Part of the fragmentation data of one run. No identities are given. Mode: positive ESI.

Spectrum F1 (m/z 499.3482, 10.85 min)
<mz>133.106 140.072 211.015 211.054 218.212 245.024 293.043 413.221 467.057 481.324 483.339 497.262</mz>
<relInt>70.8 79.2 70.8 78.3 65.8 84.1 74.2 69.1 64.2 66.7 100.0 93.3</relInt>

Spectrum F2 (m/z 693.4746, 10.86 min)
<mz>185.011 189.007 191.002 203.023 205.017 223.103 225.044 226.046 227.041 229.038 239.059 243.057 253.076 267.093 335.148 337.169 337.270 338.171 339.166 340.165 355.196 379.280</mz>
<relInt>10.8 32.6 12.2 17.7 8.7 6.1 24.4 6.2 6.6 6.1 13.5 7.2 6.3 7.3 18.3 100.0 9.2 17.0 32.3 7.5 13.6 9.8</relInt>

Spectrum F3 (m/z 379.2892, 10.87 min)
<mz>105.032 121.105 129.049 131.002 140.982 167.020 191.073 195.122 199.030 213.038 223.053 265.081 267.127 287.158 295.106 323.162 334.148 339.220 340.225 377.186</mz>
<relInt>25.1 48.6 43.2 38.4 38.7 29.5 35.6 28.9 27.9 44.1 59.1 27.6 23.8 29.5 25.7 24.1 24.1 100.0 95.6 36.5</relInt>

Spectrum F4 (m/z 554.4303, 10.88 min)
<mz>131.003 149.012 167.027 191.022 207.135 223.008 223.052 244.152 321.206 337.205 339.220 339.288 340.224 341.227 357.225 358.241 362.235 376.277 376.775 377.768 395.247 413.255</mz>
<relInt>14.1 9.6 12.0 11.8 11.9 5.4 24.4 13.5 15.2 5.3 100.0 9.6 21.1 8.7 22.1 5.1 6.3 19.2 7.0 5.4 11.5 7.3</relInt>

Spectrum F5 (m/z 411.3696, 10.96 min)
<mz>95.087 107.086 109.102 119.086 121.102 123.118 133.103 135.117 147.117 149.135 161.134 163.149 175.150 177.165 187.150 189.165 191.180 201.165 203.181 215.180 229.197 243.210</mz>
<relInt>65.1 68.9 92.8 71.2 73.3 60.3 93.8 70.6 61.9 46.1 81.1 44.4 100.0 71.5 43.5 82.3 58.8 71.2 95.2 58.8 43.9 38.4</relInt>

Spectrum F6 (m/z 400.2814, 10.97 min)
<mz>93.069 96.094 105.070 115.967 116.986 121.104 133.104 133.971 145.103 158.997 160.122 170.988 173.128 219.018 287.948 303.269 337.204 351.961 359.223 360.229 377.239 378.239</mz>
<relInt>26.5 34.7 43.0 31.3 50.7 59.7 34.0 26.7 56.1 30.8 30.3 27.4 32.8 31.1 33.3 59.0 47.8 29.9 82.3 29.4 100.0 45.9</relInt>

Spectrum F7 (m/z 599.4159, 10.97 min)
<mz>107.085 133.102 135.080 145.102 147.084 157.104 165.094 171.119 173.133 185.139 195.117 203.143 209.133 221.155 233.154 237.150 286.193 303.196 319.200 337.204 338.214 352.240</mz>
<relInt>19.3 31.3 21.5 23.0 18.1 35.0 36.0 26.6 21.8 20.8 32.2 35.9 27.5 69.7 28.6 20.2 18.3 25.3 22.5 100.0 27.0 38.5</relInt>

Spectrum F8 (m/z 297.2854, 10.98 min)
<mz>79.054 91.051 93.071 95.086 97.066 97.103 105.071 107.087 109.102 111.080 111.118 121.103 123.116 135.118 136.121 139.116 149.133 163.149 177.166 191.180 205.195 247.243</mz>
<relInt>15.4 15.0 49.6 37.7 57.3 45.2 15.4 91.2 46.1 20.2 13.5 100.0 11.1 85.9 19.5 21.2 70.5 29.9 11.6 16.3 11.2 41.1</relInt>

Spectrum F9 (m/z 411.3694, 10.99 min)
<mz>95.088 107.087 109.101 119.084 121.102 123.118 133.103 135.118 145.103 147.118 149.134 161.134 163.149 173.134 175.149 177.164 189.167 191.181 201.165 203.180 229.196 257.230</mz>
<relInt>48.4 29.0 69.4 34.9 41.1 46.9 81.2 86.4 28.8 70.1 57.4 73.9 31.1 31.9 87.2 57.9 38.6 59.2 38.2 100.0 32.9 31.5</relInt>

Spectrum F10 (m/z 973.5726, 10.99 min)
<mz>237.061 257.183 335.265 403.275 591.321 593.359 681.328 682.365 695.318 696.327 811.477 970.581 971.595</mz>
<relInt>28.2 26.5 47.1 29.2 33.0 41.6 28.2 27.8 100.0 45.4 29.5 38.8 29.5</relInt>

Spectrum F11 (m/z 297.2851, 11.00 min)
<mz>79.057 91.055 93.071 94.075 95.086 97.066 97.102 107.086 109.102 111.082 111.118 121.103 123.118 125.097 135.118 139.114 149.134 163.147 177.162 191.182 247.247 265.253</mz>
<relInt>16.2 21.0 56.4 9.0 45.0 40.2 35.5 100.0 56.0 36.8 15.9 89.5 12.1 9.2 75.7 19.4 61.4 25.2 11.6 13.5 23.4 17.7</relInt>

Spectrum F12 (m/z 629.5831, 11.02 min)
<mz>95.088 97.102 109.103 111.083 111.119 121.102 135.119 139.112 149.134 153.129 163.150 177.164 191.180 195.175 205.197 209.190 247.243 248.247 265.254 266.257 297.279 298.283</mz>
<relInt>5.1 5.6 5.5 5.3 6.2 9.0 15.6 7.7 14.8 8.9 14.6 10.6 9.9 6.0 5.2 5.2 96.4 16.7 97.2 16.9 100.0 25.2</relInt>

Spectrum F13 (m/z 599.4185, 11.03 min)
<mz>95.086 145.102 169.018 181.053 187.029 197.050 199.028 201.042 269.033 285.257 303.267 304.274 321.279 322.285 335.191 339.111 349.205 375.199 395.210 437.217 438.223 439.216</mz>
<relInt>13.8 14.6 17.3 12.4 19.7 13.3 15.2 16.4 16.7 13.0 36.5 12.5 100.0 17.8 15.1 14.1 13.1 23.5 16.4 46.7 19.8 27.7</relInt>

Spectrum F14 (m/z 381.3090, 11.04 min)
<mz>93.070 95.086 105.071 107.086 109.102 113.061 117.071 119.087 121.103 131.086 133.103 135.118 145.101 147.119 149.135 159.118 161.134 173.134 247.244 285.258 303.267 321.280</mz>
<relInt>44.9 52.0 48.1 41.0 65.3 44.6 30.5 53.5 100.0 70.9 70.4 58.9 99.5 54.1 25.9 45.2 23.3 37.8 28.3 69.7 32.7 43.1</relInt>

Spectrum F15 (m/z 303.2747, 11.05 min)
<mz>81.035 91.055 93.071 95.050 95.086 105.071 107.087 109.102 117.071 119.086 121.065 121.101 123.082 131.087 133.103 135.117 137.097 145.103 147.119 159.118 173.134 285.261</mz>
<relInt>25.1 100.0 63.2 32.1 92.7 92.5 54.9 37.6 56.0 83.1 24.9 55.2 42.6 99.3 83.4 38.2 25.6 89.8 31.0 44.7 39.2 20.1</relInt>

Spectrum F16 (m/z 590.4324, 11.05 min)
<mz>119.086 133.102 189.122 198.131 210.128 219.020 219.135 303.268 321.278 322.284 335.226 359.225 360.227 363.218 377.238 378.240 400.272 400.776 401.237 402.237 419.247 420.251</mz>
<relInt>6.0 7.5 7.4 7.1 99.6 17.5 44.5 8.3 53.1 10.7 21.2 95.1 23.1 12.3 100.0 18.0 41.0 18.7 48.1 11.7 31.5 7.7</relInt>

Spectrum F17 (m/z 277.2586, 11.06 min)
<mz>91.053 95.050 95.087 96.054 103.058 105.073 109.067 119.082 277.258</mz>
<relInt>6.3 100.0 6.9 14.8 4.1 4.9 10.4 5.4 7.4</relInt>

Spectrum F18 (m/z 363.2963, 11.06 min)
<mz>81.072 91.054 93.070 95.087 105.071 107.087 109.102 117.070 119.086 121.103 129.070 131.088 133.101 135.081 135.117 137.097 145.102 159.118 173.134 247.244 285.256 303.270</mz>
<relInt>20.2 48.8 22.5 37.9 32.7 42.2 37.5 27.9 37.3 100.0 19.2 70.8 41.5 17.2 45.0 20.9 98.2 82.8 47.8 63.9 64.4 29.0</relInt>

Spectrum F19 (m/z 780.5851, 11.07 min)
<mz>210.129 219.134 400.274 400.776 403.282 404.285</mz>
<relInt>5.1 4.0 14.3 7.3 100.0 10.2</relInt>

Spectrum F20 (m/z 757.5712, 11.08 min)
<mz>184.075 377.267 378.270 403.282 404.286</mz>
<relInt>8.5 27.7 6.1 100.0 26.2</relInt>

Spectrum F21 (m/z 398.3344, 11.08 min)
<mz>93.073 95.085 97.064 98.975 107.087 109.101 116.986 119.088 121.102 135.118 137.099 147.119 161.133 177.009 198.130 303.273 321.281 335.226 359.225 360.231 377.237 378.241</mz>
<relInt>29.3 18.0 17.4 36.0 24.0 32.6 14.5 14.6 15.6 16.0 16.3 18.1 16.5 16.2 24.7 18.6 54.4 29.3 100.0 15.0 93.8 18.6</relInt>

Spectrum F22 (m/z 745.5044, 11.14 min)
<mz>93.071 119.089 121.102 133.102 135.119 149.134 159.118 161.133 173.134 175.147 185.131 187.147 213.166 231.210 241.198 259.207 260.209 307.227 308.232 333.243 583.436 584.440</mz>
<relInt>18.7 13.6 21.2 18.2 15.0 15.9 20.1 27.4 14.2 17.5 15.8 14.8 20.6 15.8 23.0 79.0 17.6 100.0 20.6 47.4 90.0 39.3</relInt>

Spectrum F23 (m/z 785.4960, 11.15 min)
<mz>109.104 121.104 149.136 184.077 185.080 201.086 243.091 307.225 317.209 335.255 351.218 377.275 403.282 404.284 405.301 429.263 491.261 492.267 493.273 535.236 535.291 536.295</mz>
<relInt>6.1 6.6 4.8 75.0 7.8 5.2 6.3 9.5 8.5 13.9 6.2 4.8 40.3 13.1 6.5 8.3 100.0 25.5 7.6 5.5 39.1 18.3</relInt>

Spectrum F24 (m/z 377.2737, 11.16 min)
<mz>93.070 95.049 98.893 113.060 125.021 147.001 150.982 165.120 203.015 217.025 295.264 296.268 317.248 323.755 352.224 357.300</mz>
<relInt>10.9 34.7 9.6 100.0 27.7 11.0 8.6 8.9 8.6 9.3 87.2 11.3 15.4 12.4 12.9 8.7</relInt>

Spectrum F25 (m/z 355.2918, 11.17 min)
<mz>95.050 113.061 114.063 277.253 278.258 295.263 296.267</mz>
<relInt>37.3 100.0 5.1 35.8 6.3 16.4 4.8</relInt>

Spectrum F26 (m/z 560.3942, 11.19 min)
<mz>95.051 113.060 173.012 181.053 183.032 187.027 189.022 195.069 197.047 201.041 209.084 211.070 215.063 239.100 277.254 278.258 295.262 296.272 309.169 399.208 411.208 413.201</mz>
<relInt>12.9 18.3 12.8 6.7 18.5 16.0 6.7 6.4 17.7 14.6 20.1 11.0 7.2 6.4 100.0 27.1 21.9 6.5 9.1 9.3 10.3 7.6</relInt>

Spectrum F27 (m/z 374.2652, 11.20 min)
<mz>95.052 98.976 105.072 109.070 113.060 116.988 125.021 134.995 177.006 191.022 195.025 201.005 206.126 215.129 219.018 277.254 295.266 333.213 351.220 352.226 355.210 369.233</mz>
<relInt>38.4 34.7 12.4 11.8 100.0 15.5 14.7 18.3 14.6 18.8 13.6 18.3 29.0 15.3 22.8 26.0 56.3 25.1 78.9 31.2 12.5 70.0</relInt>

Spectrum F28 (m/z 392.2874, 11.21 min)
<mz>95.086 108.046 110.060 136.040 137.043 138.055 154.051 348.292 374.271 375.270</mz>
<relInt>4.3 13.4 9.2 100.0 5.2 5.5 13.5 4.2 13.7 4.2</relInt>

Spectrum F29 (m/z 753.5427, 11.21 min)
<mz>295.262 377.267 378.268 399.251 400.252 403.282</mz>
<relInt>4.0 100.0 23.2 58.7 14.1 4.6</relInt>

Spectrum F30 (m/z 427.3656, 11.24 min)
<mz>107.087 109.103 119.087 131.082 133.103 147.118 149.134 159.119 161.135 163.151 173.131 175.149 177.165 187.149 189.163 190.169 201.166 202.168 203.181 215.180 269.232 409.349</mz>
<relInt>26.0 21.3 33.9 21.1 22.0 33.0 16.2 22.4 42.9 21.3 16.5 32.3 37.4 39.3 56.2 15.4 100.0 31.1 34.6 36.4 17.4 33.7</relInt>

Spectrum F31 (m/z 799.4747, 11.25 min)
<mz>95.086 184.075 313.178 314.185 320.231 331.187 332.178 377.257 399.248 403.273 422.328 423.053 491.262 492.262 531.259 545.180 549.261 563.289 701.411 702.388 781.450 782.461</mz>
<relInt>23.9 76.1 33.2 16.6 15.3 96.6 14.4 15.3 34.5 25.4 15.0 14.8 100.0 34.1 27.7 15.5 27.7 23.7 27.6 33.4 87.0 43.1</relInt>

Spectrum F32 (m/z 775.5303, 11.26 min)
<mz>119.087 149.134 184.078 229.145 307.227 308.243 310.298 392.276 395.282 399.251 400.254 400.301 403.285 404.289 405.302 503.293</mz>
<relInt>7.6 4.2 20.2 4.5 6.7 4.7 4.0 4.2 14.3 100.0 11.4 4.4 35.2 4.5 5.2 4.7</relInt>

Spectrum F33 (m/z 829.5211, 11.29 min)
<mz>97.105 153.096 223.089 239.230 305.983 306.981 333.204 335.257 365.130 447.306 449.351 486.357 519.286 520.303 521.311 551.284 552.290 827.528 829.510</mz>
<relInt>2.3 1.9 2.0 1.9 2.3 2.9 3.7 3.0 1.9 2.0 2.7 1.8 17.1 3.9 2.2 6.7 1.8 2.1 100.0</relInt>

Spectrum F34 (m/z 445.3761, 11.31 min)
<mz>107.087 109.105 121.100 149.098 150.101 151.078 163.117 165.093 166.098 175.115 177.091 179.109 187.120 191.109 201.124 203.109 205.124 217.125 219.142 231.141 427.356 429.342</mz>
<relInt>4.1 4.6 4.3 100.0 20.9 12.5 5.0 66.3 8.1 8.7 22.0 4.4 4.4 24.4 4.4 18.1 22.1 8.2 5.2 6.7 7.5 5.5</relInt>

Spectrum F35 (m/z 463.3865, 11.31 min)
<mz>139.078 149.098 163.113 165.093 166.097 175.113 177.091 189.092 189.128 191.108 203.108 203.146 205.123 217.122 219.140 231.139 427.356</mz>
<relInt>4.1 16.5 8.2 100.0 10.7 5.9 11.8 4.6 4.2 17.4 10.3 4.9 23.1 4.3 8.9 6.5 12.3</relInt>

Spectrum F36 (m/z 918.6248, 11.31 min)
<mz>319.248 337.253 338.256 485.351 490.295 491.298 492.299 508.307 526.312</mz>
<relInt>7.8 23.2 6.4 5.3 100.0 31.3 10.4 7.9 7.3</relInt>

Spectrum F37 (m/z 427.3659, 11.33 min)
<mz>137.097 149.097 163.113 165.093 166.096 175.114 177.093 189.092 189.129 191.109 203.109 205.123 219.139 231.141</mz>
<relInt>6.4 15.2 9.8 100.0 7.8 5.2 13.3 4.5 4.3 19.9 11.6 20.6 6.9 5.2</relInt>

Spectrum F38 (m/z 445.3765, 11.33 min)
<mz>137.098 149.097 163.113 165.093 166.096 175.113 177.092 187.115 189.092 189.130 191.107 203.108 205.124 219.141 231.138 427.361</mz>
<relInt>5.6 16.0 9.8 100.0 7.8 5.0 18.4 4.9 4.3 5.3 14.6 14.8 22.9 4.9 8.2 6.4</relInt>

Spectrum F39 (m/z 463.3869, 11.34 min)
<mz>149.097 163.114 165.093 166.096 175.112 177.093 189.093 191.108 203.109 203.144 205.124 219.140 231.140 427.356</mz>
<relInt>12.5 10.0 100.0 13.4 6.0 17.7 5.6 17.1 14.8 4.1 25.3 9.0 8.1 13.2</relInt>

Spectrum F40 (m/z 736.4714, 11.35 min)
<mz>162.024 165.092 166.095 179.049 205.121 233.061 245.062 308.092 309.096 310.090 428.366 429.374 605.399</mz>
<relInt>28.4 65.1 6.2 78.1 6.5 38.5 6.2 100.0 10.7 6.5 10.2 6.7 6.7</relInt>

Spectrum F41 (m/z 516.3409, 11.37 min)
<mz>104.054 132.045 134.060 153.048 160.040 161.043 162.057 178.051 179.057 196.062 238.073 239.077</mz>
<relInt>4.7 15.5 31.3 5.1 40.4 6.0 5.7 100.0 8.2 13.4 55.7 9.9</relInt>

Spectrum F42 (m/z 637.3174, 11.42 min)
<mz>147.118 239.047 337.025 338.030 393.087 394.089 469.115 525.180 526.184 581.243 582.244 583.249</mz>
<relInt>10.2 8.4 46.1 5.9 47.8 9.6 9.0 49.0 14.8 100.0 40.3 4.9</relInt>

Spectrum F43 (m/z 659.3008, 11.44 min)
<mz>95.079 169.101 335.251 349.172 353.180 392.171</mz>
<relInt>100.0 70.5 100.0 80.3 75.9 70.5</relInt>

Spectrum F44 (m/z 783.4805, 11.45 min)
<mz>124.999 184.075 185.080 233.191 261.227 307.229 315.189 316.195 355.256 403.247 403.280 404.286 468.302 469.273 487.179 491.259 492.267 507.253 519.284 533.269 534.275 780.572</mz>
<relInt>5.2 100.0 4.8 4.9 4.2 4.6 12.1 9.7 4.1 8.3 25.5 12.6 4.1 4.5 4.5 49.8 13.0 11.1 10.8 14.5 10.0 5.9</relInt>

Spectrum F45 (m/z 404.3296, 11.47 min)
<mz>103.056 113.060 117.962 120.081 121.065 121.085 125.018 135.971 161.096 163.078 166.090 203.181 339.217 396.971</mz>
<relInt>7.4 4.6 5.5 100.0 4.5 13.4 4.8 4.7 4.6 4.7 36.3 4.5 4.9 5.2</relInt>

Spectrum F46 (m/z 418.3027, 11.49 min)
<mz>108.046 110.060 111.118 135.120 136.041 137.047 152.035 154.054 164.037 204.067 206.079 218.085 222.075 236.092 246.114 250.107 260.132 264.122 274.147 288.157 320.187 400.283</mz>
<relInt>12.1 5.5 5.5 6.2 100.0 8.7 29.3 18.5 5.8 13.5 5.8 18.5 8.9 7.0 16.1 11.0 5.6 10.1 5.8 6.8 7.0 8.1</relInt>

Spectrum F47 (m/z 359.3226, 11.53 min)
<mz>79.055 81.069 82.073 91.045 91.058 93.072 95.085 96.091 97.103 109.102 110.109 111.116 123.118 124.123 137.132 138.138 263.274 281.281</mz>
<relInt>10.0 18.9 5.8 4.3 5.7 14.1 100.0 9.5 15.7 89.7 7.9 5.3 30.8 6.8 10.2 4.5 7.2 10.2</relInt>

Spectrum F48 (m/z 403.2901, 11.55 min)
<mz>95.088 109.066 113.061 114.063 115.967 117.964 125.020 133.977 135.973 137.061 138.065 148.962 149.988 152.078 163.076 171.030 177.092 191.110 195.143 239.207 247.933 397.960</mz>
<relInt>14.3 18.5 59.6 12.6 22.9 9.6 18.2 12.3 10.8 100.0 8.3 11.7 12.3 9.6 20.9 9.1 33.1 18.6 9.6 8.6 17.4 8.9</relInt>

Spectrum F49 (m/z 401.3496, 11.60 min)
<mz>109.066 137.061 138.064 163.076 177.093 191.108</mz>
<relInt>5.3 100.0 7.6 12.6 33.0 12.0</relInt>

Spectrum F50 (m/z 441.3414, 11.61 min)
<mz>158.036 159.041 160.052 176.045 199.072 200.084 305.283 306.285</mz>
<relInt>100.0 11.8 18.0 8.3 11.1 4.1 79.8 19.1</relInt>

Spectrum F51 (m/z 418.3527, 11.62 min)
<mz>109.066 121.066 136.053 137.061 138.068 150.070 151.075 161.061 163.078 175.078 177.092 178.096 191.110 400.334 401.337</mz>
<relInt>4.1 4.2 29.2 94.3 36.4 10.6 4.5 5.6 9.5 7.7 100.0 15.1 10.3 70.2 16.9</relInt>

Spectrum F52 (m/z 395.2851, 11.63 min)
<mz>116.975 131.001 140.986 143.004 145.016 148.962 153.022 157.016 158.998 167.039 170.998 173.012 174.993 176.987 177.006 181.054 185.013 187.030 189.007 191.002 199.030 203.024</mz>
<relInt>25.5 19.1 11.5 18.5 11.8 13.8 14.3 13.0 21.4 11.5 18.2 29.1 100.0 32.8 26.2 13.3 24.8 12.5 73.5 33.6 17.7 14.3</relInt>

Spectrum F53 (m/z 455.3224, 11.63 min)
<mz>173.023 174.024 191.035 305.274 437.303</mz>
<relInt>100.0 6.7 4.3 4.5 4.5</relInt>

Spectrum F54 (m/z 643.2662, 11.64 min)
<mz>189.165 191.035 249.178 300.090 301.212 307.149 475.334 500.366 541.163 543.399 598.431 601.437 627.201 640.432 641.348 641.419 641.508</mz>
<relInt>56.9 63.7 61.7 58.9 53.5 82.2 75.4 62.4 65.1 100.0 71.9 64.4 65.1 73.3 79.5 75.4 58.3</relInt>

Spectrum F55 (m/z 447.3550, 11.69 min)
<mz>149.099 150.069 151.077 152.084 165.093 173.097 175.114 177.089 189.127 191.109 192.113 203.108 205.124 206.128 219.139 400.327 428.335</mz>
<relInt>5.4 5.4 100.0 12.7 28.6 5.0 4.2 10.5 4.3 39.0 4.6 6.3 12.0 4.6 4.2 9.1 4.4</relInt>

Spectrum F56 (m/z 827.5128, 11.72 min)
<mz>145.100 184.076 206.056 223.132 261.217 291.205 305.985 331.188 332.197 337.272 357.278 379.286 381.310 382.319 399.325 407.315 440.282 468.342 519.296 520.289 521.306 549.268</mz>
<relInt>11.8 18.5 13.0 15.2 14.8 11.5 32.1 26.0 11.9 13.1 34.7 14.6 31.9 15.8 24.4 38.6 11.7 12.9 100.0 33.1 13.5 27.2</relInt>

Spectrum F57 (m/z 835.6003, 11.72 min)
<mz>136.040 154.053 184.074 247.239 278.140 362.239 400.283 418.295 419.299 420.314</mz>
<relInt>6.6 12.0 4.8 6.3 5.2 4.4 9.1 100.0 30.0 4.8</relInt>

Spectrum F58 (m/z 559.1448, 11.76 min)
<mz>167.060 197.087 207.032 223.067 225.058 226.039 226.073 227.045 285.010 286.999 288.010 299.062 299.108 300.064 301.063 302.060 303.060 356.068 357.070 358.067 373.096 375.072</mz>
<relInt>32.1 25.0 22.8 61.1 100.0 42.5 23.7 53.3 26.3 53.8 25.4 75.2 24.1 63.3 60.4 37.6 29.4 38.3 93.6 29.9 22.6 27.2</relInt>

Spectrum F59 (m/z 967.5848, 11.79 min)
<mz>385.172 805.499 827.518 828.516</mz>
<relInt>71.4 100.0 95.6 82.2</relInt>

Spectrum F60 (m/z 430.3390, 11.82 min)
<mz>103.048 120.082 121.082 121.107 131.050 135.120 149.060 149.099 166.089 427.340</mz>
<relInt>5.9 100.0 10.1 4.0 5.7 4.5 11.2 9.4 39.8 4.6</relInt>

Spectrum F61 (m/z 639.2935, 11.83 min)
<mz>465.228 466.227 480.252 503.241 521.253 522.256 548.239 565.135 565.246 566.244 567.237 580.266 581.271 607.262</mz>
<relInt>20.6 6.4 17.1 6.7 5.7 4.3 4.5 4.4 100.0 40.2 5.5 18.0 4.8 6.2</relInt>

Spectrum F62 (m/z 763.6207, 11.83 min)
<mz>184.075 250.178 355.260 373.272 379.282 380.285 381.288 407.312 408.320</mz>
<relInt>8.7 7.5 4.2 4.4 100.0 26.9 6.7 53.5 9.5</relInt>

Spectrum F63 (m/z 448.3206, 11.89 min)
<mz>109.100 121.101 135.117 149.098 150.099 165.092 189.135 189.165 231.196 339.227 387.282 388.295 393.266</mz>
<relInt>5.1 6.7 7.6 100.0 9.8 10.8 6.5 5.0 5.1 4.6 12.6 5.3 4.5</relInt>

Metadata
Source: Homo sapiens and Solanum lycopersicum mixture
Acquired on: maXis
Study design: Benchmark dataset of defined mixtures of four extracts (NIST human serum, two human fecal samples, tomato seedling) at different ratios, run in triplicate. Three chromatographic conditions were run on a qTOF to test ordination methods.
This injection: material: mixture of human serum (NIST SRM 1950), human fecal extracts and tomato seedling extract; serum percent: 20; extract: 70/30 methanol/water, SPE Oasis HLB
Dataset: Gradient benchmark dataset for ordination methods (q-TOF data only)
